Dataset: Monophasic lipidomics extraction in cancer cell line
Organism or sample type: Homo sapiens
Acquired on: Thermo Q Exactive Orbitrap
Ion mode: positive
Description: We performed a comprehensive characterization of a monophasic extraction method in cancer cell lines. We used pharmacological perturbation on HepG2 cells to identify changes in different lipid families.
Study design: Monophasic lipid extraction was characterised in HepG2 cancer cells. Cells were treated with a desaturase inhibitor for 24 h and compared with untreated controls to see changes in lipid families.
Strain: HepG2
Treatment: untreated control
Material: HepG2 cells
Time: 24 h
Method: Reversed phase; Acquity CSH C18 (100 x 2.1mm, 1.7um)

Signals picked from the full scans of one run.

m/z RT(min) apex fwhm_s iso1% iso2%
679.472 9.34 4.9e5 5 - -
827.664 9.34 4.0e5 4 56 -
916.673 9.34 3.8e5 5 61 -
474.826 9.34 3.3e5 10 - -
373.912 9.34 3.1e5 15 - -
265.144 9.34 3.1e5 30 - -
908.478 9.34 2.7e5 4 - -
1076.624 9.34 2.5e5 4 70 -
540.536 9.35 2.3e6 6 40 8
663.497 9.35 1.8e6 5 51 10
822.638 9.35 1.6e6 7 51 -
728.622 9.35 6.0e5 5 48 -
382.866 9.35 5.1e5 9 - -
627.641 9.35 4.9e5 6 - -
452.844 9.35 3.8e5 15 - -
700.592 9.35 3.2e5 5 58 -
1104.432 9.35 2.9e5 6 58 -
413.267 9.35 2.7e5 18 33 -
516.515 9.35 2.6e5 4 - -
621.631 9.35 2.6e5 5 - -
732.592 9.36 1.4e6 7 47 -
262.907 9.36 5.1e5 9 - -
392.943 9.36 2.8e5 21 - -
430.862 9.36 2.5e5 15 - -
327.008 9.38 2.6e5 32 - -
1052.694 9.39 2.5e6 5 64 22
816.548 9.39 1.4e6 5 52 -
972.737 9.39 1.3e6 5 62 26
689.513 9.39 1.1e6 5 49 -
994.720 9.39 6.1e5 5 49 -
847.691 9.39 5.2e5 6 52 -
1096.657 9.39 5.0e5 5 65 -
582.547 9.39 4.8e5 6 49 -
564.536 9.39 4.4e5 5 - -
934.640 9.39 4.1e5 4 59 -
936.510 9.39 4.1e5 4 - -
613.481 9.39 3.6e5 8 - -
1074.673 9.39 3.4e5 5 127 -
984.240 9.39 3.3e5 7 84 81
711.568 9.39 3.1e5 7 - -
754.636 9.39 3.0e5 6 - -
614.485 9.39 2.7e5 24 - -
329.006 9.39 2.4e5 19 - -
684.557 9.41 5.8e6 6 49 13
773.654 9.41 2.0e6 5 51 19
478.390 9.41 1.5e6 27 - -
842.594 9.41 1.1e6 9 52 16
380.280 9.41 7.6e5 26 27 -
367.268 9.41 6.0e5 27 - -
846.602 9.41 5.8e5 7 52 -
782.606 9.41 5.5e5 6 53 -
492.405 9.41 5.4e5 25 - -
566.552 9.41 5.0e5 14 47 -
934.492 9.41 3.3e5 8 - -
424.364 9.41 2.9e5 27 - -
1004.468 9.41 2.8e5 9 - -
482.405 9.41 2.8e5 25 - -
1130.449 9.41 2.7e5 9 - -
712.590 9.41 2.6e5 7 - -
792.552 9.42 5.7e6 8 48 -
1099.318 9.42 5.4e6 5 109 100
747.639 9.42 5.0e6 5 47 14
1026.678 9.42 4.9e6 5 61 24
946.720 9.42 3.2e6 5 54 17
888.647 9.42 2.2e6 5 59 -
1114.336 9.42 1.8e6 5 90 64
1113.335 9.42 1.4e6 5 - -
912.510 9.42 1.4e6 8 50 17
968.702 9.42 1.1e6 5 52 24
986.713 9.42 1.1e6 5 51 -
909.242 9.42 9.7e5 5 82 42
1142.384 9.42 9.2e5 5 93 99
1070.642 9.42 8.3e5 5 66 29
1048.660 9.42 8.1e5 5 52 20
1073.404 9.42 7.1e5 4 - -
1037.269 9.42 5.9e5 3 - -
1086.326 9.42 5.9e5 4 79 88
1039.265 9.42 5.2e5 4 64 -
1075.404 9.42 4.8e5 4 - -
629.552 9.42 4.7e5 5 - -
1128.369 9.42 4.5e5 5 105 76
823.671 9.42 4.3e5 5 52 -
857.670 9.42 4.0e5 6 - -
808.526 9.42 3.9e5 8 47 -
1008.700 9.42 3.7e5 6 56 -
1094.239 9.42 3.6e5 4 81 61
928.713 9.42 3.3e5 4 - -
1102.441 9.42 3.3e5 6 43 -
268.075 9.42 3.0e5 4 - -
948.657 9.42 3.0e5 4 - -
878.659 9.42 2.9e5 5 72 -
1057.279 9.42 2.9e5 4 93 -
1124.427 9.42 2.5e5 7 - -
862.632 9.44 2.2e6 5 58 -
758.607 9.44 1.6e6 6 35 -
742.620 9.44 9.3e5 5 41 -
908.237 9.44 9.2e5 5 - -
999.291 9.44 6.0e5 5 89 48
998.290 9.44 5.9e5 5 - -
870.673 9.44 3.2e5 5 - -
1093.230 9.44 2.5e5 4 - -
834.598 9.45 4.1e6 5 54 17
932.575 9.45 2.0e6 6 51 17
754.537 9.45 1.5e6 7 55 -
702.544 9.45 1.4e6 6 50 -
954.559 9.45 7.2e5 6 57 -
899.724 9.45 6.2e5 4 46 -
874.494 9.45 4.5e5 7 40 -
856.651 9.45 4.3e5 4 - -
850.570 9.45 4.2e5 4 46 38
578.552 9.45 3.9e5 6 48 -
958.595 9.45 3.8e5 5 52 -
1082.705 9.45 3.5e5 4 - -
1052.536 9.45 3.0e5 5 56 -
925.672 9.45 3.0e5 5 81 -
924.274 9.45 2.8e5 5 67 65
913.737 9.45 2.7e5 4 - -
1144.498 9.45 2.7e5 5 - -
752.561 9.46 3.1e6 5 48 11
780.551 9.46 8.6e5 7 46 -
860.613 9.46 7.4e5 5 79 -
774.546 9.46 4.5e5 4 - -
1002.747 9.46 2.4e5 4 - -
798.638 9.48 1.0e6 6 39 -
635.545 9.48 6.6e5 8 28 -
910.637 9.48 5.2e5 5 75 22
622.542 9.48 2.8e5 12 - -
639.498 9.48 2.7e5 8 55 -
554.552 9.48 1.0e6 4 44 -
778.575 9.48 5.9e5 4 62 -
915.597 9.48 2.4e5 4 69 -
782.570 9.49 2.8e6 6 53 -
734.607 9.49 5.6e5 5 44 -
990.747 9.49 4.0e5 4 60 -
804.547 9.49 3.8e5 4 41 -
728.559 9.50 6.1e5 7 41 -
1070.703 9.50 5.1e5 5 61 -
818.562 9.50 4.2e5 10 63 -
820.622 9.50 3.6e5 5 50 -
274.274 9.50 2.5e5 24 - -
864.647 9.51 5.1e6 6 56 16
905.614 9.51 8.7e5 5 66 -
732.590 9.51 4.3e5 6 63 -
914.661 9.51 2.5e5 4 - -
570.458 9.51 2.4e5 19 - -
807.634 9.52 2.7e6 5 49 16
904.540 9.52 9.3e5 4 49 -
966.684 9.52 7.0e5 5 49 -
806.635 9.52 6.1e5 5 - -
875.661 9.52 5.6e5 5 49 -
849.704 9.52 5.4e5 4 - -
1002.518 9.52 3.5e5 5 - -
1044.684 9.52 2.4e5 3 - -
796.585 9.54 3.7e6 13 65 -
882.560 9.54 3.2e6 5 53 15
944.704 9.54 2.5e6 5 54 -
523.472 9.54 2.1e6 7 46 11
890.661 9.54 1.5e6 14 72 19
800.558 9.54 8.0e5 6 35 -
820.651 9.54 5.0e5 4 - -
830.593 9.54 3.6e5 19 - -
893.736 9.54 3.5e5 3 - -
901.575 9.54 3.2e5 5 83 -
1094.480 9.54 2.5e5 4 - -
558.510 9.55 5.5e6 5 36 7
781.621 9.55 4.4e6 5 50 13
940.670 9.55 1.9e6 6 63 28
879.595 9.55 1.8e6 5 46 -
563.465 9.55 1.3e6 6 40 -
852.645 9.55 8.5e5 14 66 -
900.674 9.55 5.8e5 5 - -
763.698 9.55 5.6e5 4 - -
1103.936 9.55 4.4e5 3 57 -
863.724 9.55 4.0e5 5 65 -
787.105 9.55 4.0e5 4 - -
541.484 9.55 3.0e5 3 - -
669.178 9.56 2.5e5 3 - -
796.620 9.58 1.3e6 6 52 -
817.677 9.58 7.3e5 6 59 -
799.670 9.58 3.7e5 4 - -
901.673 9.58 1.3e6 10 59 -
285.243 9.58 8.1e5 6 - -
1082.702 9.58 5.1e5 5 - -
1022.518 9.58 4.8e5 7 - -
576.572 9.58 2.9e5 6 - -
788.519 9.60 2.7e6 7 53 -
788.477 9.60 7.5e5 8 56 -
793.635 9.60 5.9e5 10 - -
811.099 9.60 5.8e5 7 - -
1120.494 9.60 5.6e5 8 60 -
843.594 9.60 3.9e5 8 - -
868.609 9.62 7.0e5 7 42 -
1148.495 9.62 4.0e5 8 - -
413.786 9.62 2.5e5 5 - -
930.556 9.63 2.7e6 7 44 -
634.542 9.63 2.2e6 6 50 -
788.035 9.63 1.5e6 8 62 -
875.720 9.63 1.5e6 9 60 -
799.610 9.63 1.0e6 5 107 -
846.669 9.63 9.5e5 10 56 -
889.740 9.63 7.3e5 8 57 -
1028.532 9.63 7.1e5 6 67 -
814.020 9.63 4.0e5 6 - -
462.774 9.63 3.3e5 4 - -
589.481 9.64 4.4e6 6 41 9
833.649 9.64 2.6e6 5 38 20
826.570 9.64 2.4e6 8 47 20
934.593 9.64 2.1e6 6 59 14
1056.687 9.64 1.9e6 4 59 30
313.274 9.64 1.8e6 6 20 -
666.640 9.64 1.7e6 6 48 -
976.728 9.64 1.4e6 4 48 -
892.604 9.64 1.4e6 9 64 -
916.676 9.64 1.3e6 7 55 -
789.182 9.64 1.2e6 5 46 -
832.655 9.64 1.1e6 10 - -
852.589 9.64 1.0e6 5 31 -
567.498 9.64 8.9e5 5 42 -
1155.970 9.64 8.9e5 5 82 -
919.745 9.64 8.6e5 8 52 -
970.720 9.64 7.0e5 4 61 -
822.636 9.64 6.2e5 9 41 -
919.628 9.64 4.8e5 11 - -
639.498 9.64 3.7e5 4 - -
815.226 9.64 3.1e5 6 154 -
864.647 9.66 4.6e6 7 59 19
846.600 9.66 3.3e6 6 66 14
605.456 9.66 7.9e5 7 - -
554.551 9.66 7.3e5 5 41 -
734.608 9.66 6.0e5 4 54 -
754.618 9.66 5.7e5 5 - -
962.717 9.66 5.4e5 5 - -
931.624 9.66 4.5e5 7 - -
927.693 9.66 3.6e5 12 86 -
905.735 9.66 3.4e5 8 - -
438.380 9.66 3.0e5 195 - -
728.561 9.66 3.0e5 4 - -
820.583 9.67 2.1e6 6 65 -
772.629 9.67 1.9e6 5 56 -
944.703 9.67 1.6e6 5 65 22
936.653 9.67 1.5e6 4 46 -
807.632 9.67 1.1e6 6 48 -
659.596 9.67 5.7e5 5 - -
665.513 9.67 5.2e5 7 - -
794.613 9.67 4.6e5 5 59 -
524.540 9.67 4.5e5 4 - -
694.538 9.67 3.8e5 19 - -
643.531 9.67 2.5e5 5 - -
660.557 9.69 5.6e6 7 46 13
629.551 9.69 3.1e6 5 46 -
696.651 9.69 9.5e5 8 46 -
1028.689 9.69 5.3e5 4 - -
629.520 9.69 4.2e5 6 - -
966.686 9.69 3.9e5 4 - -
790.042 9.69 3.0e5 7 - -
937.699 9.69 2.8e5 5 - -
857.673 9.71 2.5e6 5 60 19
311.258 9.71 2.0e6 8 23 -
339.289 9.71 1.7e6 7 31 -
808.524 9.71 1.5e6 6 43 13
686.572 9.71 1.4e6 5 53 -
871.691 9.71 1.3e6 5 71 -
798.641 9.71 1.1e6 9 52 -
593.514 9.71 1.1e6 5 42 -
818.565 9.71 6.2e5 6 64 -
706.539 9.71 5.2e5 10 - -
906.492 9.71 3.1e5 5 - -
631.471 9.73 1.5e6 6 49 -
814.530 9.73 9.0e5 12 48 -
1004.468 9.73 5.7e5 6 - -
1102.448 9.73 4.9e5 6 49 -
1087.325 9.73 3.5e5 4 92 -
912.510 9.74 2.7e6 6 45 -
974.714 9.74 1.4e6 4 62 -
996.696 9.74 9.3e5 5 51 20
1181.988 9.74 7.4e5 8 86 38
824.658 9.74 7.1e5 8 48 -
934.492 9.74 4.8e5 4 - -
1124.429 9.74 3.8e5 5 - -
639.575 9.74 3.5e5 13 - -
632.600 9.74 3.4e5 5 51 -
1010.488 9.74 3.4e5 7 - -
872.619 9.74 3.1e5 4 54 -
822.601 9.76 2.4e6 5 51 -
934.592 9.76 1.2e6 6 54 -
1130.447 9.76 4.7e5 4 45 -
956.573 9.76 4.5e5 5 54 -
862.631 9.76 3.9e5 10 59 -
626.572 9.76 3.0e5 5 - -
606.583 9.76 2.7e5 6 - -
1044.205 9.76 2.4e5 6 84 89
780.551 9.77 5.4e5 4 44 -
778.579 9.77 4.7e5 5 58 -
654.605 9.77 4.0e5 5 41 -
970.678 9.77 3.8e5 5 60 -
637.661 9.77 2.8e5 4 47 -
948.699 9.78 6.2e5 5 54 -
382.866 9.78 5.9e5 6 - -
1155.024 9.78 3.9e5 5 81 -
625.629 9.78 2.6e5 6 - -
588.534 9.80 3.4e6 5 37 9
667.672 9.80 3.3e6 5 51 13
846.639 9.80 1.9e6 6 51 -
742.538 9.80 1.8e6 5 45 -
1132.097 9.80 1.2e6 4 83 35
639.641 9.80 7.0e5 5 44 -
679.610 9.80 6.9e5 7 - -
680.618 9.80 6.7e5 11 - -
818.593 9.80 6.5e5 23 52 -
862.495 9.80 5.5e5 4 43 -
1154.078 9.80 4.7e5 4 73 27
530.531 9.80 3.4e5 5 38 -
474.827 9.80 3.1e5 6 - -
609.594 9.80 2.8e5 5 - -
604.508 9.80 2.7e5 5 - -
683.667 9.80 2.5e5 5 49 -
610.588 9.81 2.2e6 6 43 11
624.605 9.81 8.4e5 7 39 -
764.576 9.82 8.1e5 46 - -
960.736 9.82 7.3e5 5 58 25
1181.041 9.82 6.8e5 7 75 39
910.492 9.82 4.7e5 9 - -
982.717 9.82 3.0e5 4 64 -
1084.657 9.82 3.0e5 3 - -
735.457 9.82 2.9e5 8 45 -
962.670 9.82 2.4e5 4 56 -
1040.693 9.83 1.1e6 6 63 24
638.574 9.83 6.9e5 8 - -
822.637 9.83 6.8e5 7 51 -
652.590 9.83 6.0e5 12 38 -
1028.723 9.83 5.7e5 5 63 -
1132.316 9.83 5.5e5 4 105 107
624.558 9.83 2.9e5 12 55 -
681.623 9.83 2.7e5 9 - -
773.654 9.85 5.0e6 6 47 12
796.622 9.85 2.9e6 6 52 -
1006.741 9.85 9.1e5 5 68 23
946.720 9.85 6.5e5 5 55 -
837.687 9.85 5.0e5 6 59 -
986.488 9.85 5.0e5 8 38 -
968.701 9.85 3.4e5 5 63 -
600.522 9.85 3.1e5 12 - -
920.704 9.86 1.7e6 5 56 18
942.687 9.86 9.0e5 5 47 -
809.650 9.86 6.2e5 6 55 -
1106.448 9.86 4.7e5 9 45 -
622.541 9.86 4.6e5 5 40 -
337.274 9.86 4.0e5 7 - -
572.525 9.86 3.7e5 5 - -
754.575 9.86 2.9e5 7 46 -
778.621 9.88 3.3e6 9 50 14
782.652 9.88 2.9e6 5 47 13
888.511 9.88 2.4e6 8 44 14
794.566 9.88 2.3e6 8 51 -
826.632 9.88 2.2e6 5 55 -
738.626 9.88 1.6e6 5 51 12
852.648 9.88 1.4e6 5 60 16
601.520 9.88 1.3e6 6 45 -
605.551 9.88 1.2e6 6 49 -
833.676 9.88 9.8e5 6 56 12
784.529 9.88 7.3e5 7 53 23
868.607 9.88 7.1e5 8 43 -
657.487 9.88 5.9e5 8 42 -
790.534 9.88 5.5e5 8 51 -
847.690 9.88 4.7e5 6 49 -
980.470 9.88 4.2e5 8 42 -
619.530 9.88 4.1e5 6 42 -
1078.448 9.88 4.0e5 8 57 -
605.524 9.88 3.7e5 6 - -
1100.431 9.88 3.2e5 9 52 -
915.531 9.88 2.6e5 18 - -
624.236 9.88 2.5e5 7 59 -
641.513 9.90 2.6e6 8 44 10
686.573 9.90 1.9e6 5 46 14
618.583 9.90 1.3e6 6 43 10
663.569 9.90 1.0e6 5 24 -
598.542 9.90 8.9e5 7 48 -
648.558 9.90 5.5e5 6 52 -
662.573 9.90 5.2e5 7 - -
843.741 9.90 4.6e5 5 71 -
678.606 9.90 4.1e5 7 - -
650.573 9.90 3.2e5 6 - -
766.580 9.90 2.9e5 8 29 -
691.529 9.90 2.7e5 6 - -
574.557 9.92 2.9e6 6 43 10
785.591 9.92 1.2e6 10 - -
844.582 9.92 8.1e5 5 50 -
614.550 9.92 6.0e5 5 42 -
664.591 9.92 3.7e5 8 67 -
600.574 9.92 3.4e5 4 39 -
650.620 9.92 3.2e5 5 41 -
705.626 9.92 2.4e5 4 - -
796.587 9.92 5.2e6 5 51 -
679.672 9.92 2.7e6 5 49 11
693.688 9.92 6.8e5 5 52 -
818.566 9.92 6.3e5 4 39 -
706.635 9.92 3.8e5 9 53 -
705.688 9.92 3.6e5 6 54 -
848.653 9.93 2.9e6 5 59 16
712.589 9.95 7.8e5 6 48 -
